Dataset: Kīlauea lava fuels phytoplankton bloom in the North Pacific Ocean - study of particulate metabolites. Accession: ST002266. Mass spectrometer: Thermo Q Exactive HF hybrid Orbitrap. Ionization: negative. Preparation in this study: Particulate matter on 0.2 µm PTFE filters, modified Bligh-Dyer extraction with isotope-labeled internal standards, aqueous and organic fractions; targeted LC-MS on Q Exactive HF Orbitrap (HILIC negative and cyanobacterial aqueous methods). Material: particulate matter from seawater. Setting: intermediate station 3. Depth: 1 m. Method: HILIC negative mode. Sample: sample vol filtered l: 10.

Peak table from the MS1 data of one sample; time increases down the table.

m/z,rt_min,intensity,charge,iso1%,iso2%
92.927,12.92,2.1e5,-,-,-
82.953,12.92,6.5e4,-,-,-
129.055,12.92,6.5e4,-,-,-
149.962,12.92,6.0e4,-,-,-
171.831,12.94,2.5e5,-,-,-
89.023,12.94,9.8e4,-,-,-
207.051,12.94,7.3e4,-,-,-
173.828,12.94,6.9e4,-,-,-
240.896,12.94,6.9e4,-,-,-
85.028,12.95,9.3e4,-,-,-
133.017,12.95,6.7e4,-,-,-
174.909,12.95,5.9e4,-,-,-
60.974,12.97,1.1e5,-,-,-
94.956,12.97,5.6e4,-,-,-
102.055,12.97,4.2e4,-,-,-
197.808,12.99,3.3e5,-,-,-
195.811,12.99,2.6e5,-,-,-
199.805,12.99,1.7e5,-,-,-
168.925,12.99,9.2e4,-,-,-
206.920,12.99,6.8e4,-,-,-
117.928,12.99,5.6e4,-,-,-
61.036,13.00,1.7e5,-,-,-
61.003,13.00,1.7e5,-,-,-
60.957,13.00,1.4e5,-,-,-
92.049,13.00,1.3e5,-,-,-
214.934,13.00,9.7e4,-,-,-
61.017,13.00,9.3e4,-,-,-
241.895,13.00,8.1e4,-,-,-
228.070,13.00,7.3e4,-,-,-
114.935,13.02,2.9e5,-,-,-
214.080,13.02,2.8e5,-,-,-
246.057,13.02,8.3e4,-,-,-
176.956,13.02,5.6e4,-,-,-
109.040,13.05,1.2e5,-,-,-
280.906,13.05,7.5e4,-,-,-
132.056,13.07,1.7e5,-,-,-
102.027,13.07,1.2e5,-,-,-
120.037,13.08,1.4e5,-,-,-
227.785,13.08,1.2e5,-,-,-
182.905,13.08,1.1e5,-,-,-
73.028,13.10,2.5e5,-,-,-
61.004,13.12,1.1e5,-,-,-
61.009,13.12,9.1e4,-,-,-
129.018,13.12,8.4e4,-,-,-
238.908,13.12,8.0e4,-,-,-
150.958,13.12,7.0e4,-,-,-
84.008,13.12,6.9e4,-,-,-
60.870,13.13,3.6e5,-,-,-
606.075,13.13,1.5e5,-,-,-
222.915,13.13,8.6e4,-,-,-
134.960,13.15,9.5e4,-,-,-
111.019,13.15,8.3e4,-,-,-
114.901,13.15,6.1e4,-,-,-
174.941,13.16,1.0e5,-,-,-
60.979,13.16,8.7e4,-,-,-
421.076,13.18,1.7e5,-,-,-
223.798,13.18,6.9e4,-,-,-
323.029,13.19,3.0e5,-,-,-
195.906,13.19,5.2e4,-,-,-
170.996,13.21,8.0e4,-,-,-
332.860,13.23,6.9e4,-,-,-
171.138,13.24,1.1e5,-,-,-
60.974,13.24,1.0e5,-,-,-
152.035,13.24,9.5e4,-,-,-
211.282,13.24,5.0e4,-,-,-
60.983,13.26,3.9e5,-,-,-
60.870,13.26,3.6e5,-,-,-
129.091,13.26,1.0e5,-,-,-
167.997,13.26,1.0e5,-,-,-
227.789,13.26,9.2e4,-,-,-
101.023,13.27,2.8e5,-,-,-
60.967,13.27,1.9e5,-,-,-
276.989,13.27,1.4e5,-,-,-
217.030,13.27,1.2e5,-,-,-
226.973,13.27,9.5e4,-,-,-
61.017,13.29,2.8e5,-,-,-
60.957,13.29,1.9e5,-,-,-
138.019,13.31,1.7e5,-,-,-
235.014,13.31,9.8e4,-,-,-
215.033,13.32,3.7e5,-,-,-
179.056,13.32,3.5e5,-,-,-
114.935,13.32,3.0e5,-,-,-
161.045,13.32,1.2e5,-,-,-
180.812,13.32,8.2e4,-,-,-
89.023,13.34,1.0e5,-,-,-
260.980,13.34,8.6e4,-,-,-
112.998,13.34,5.5e4,-,-,-
106.040,13.35,3.3e5,-,-,-
109.040,13.35,1.1e5,-,-,-
61.027,13.37,1.7e5,-,-,-
61.008,13.39,1.3e5,-,-,-
60.975,13.39,1.1e5,-,-,-
149.962,13.39,7.1e4,-,-,-
94.963,13.42,9.6e4,-,-,-
87.008,13.43,9.5e4,-,-,-
102.055,13.43,4.7e4,-,-,-
114.935,13.45,3.2e5,-,-,-
168.925,13.45,6.5e4,-,-,-
291.869,13.47,7.4e4,-,-,-
174.941,13.52,1.0e5,-,-,-
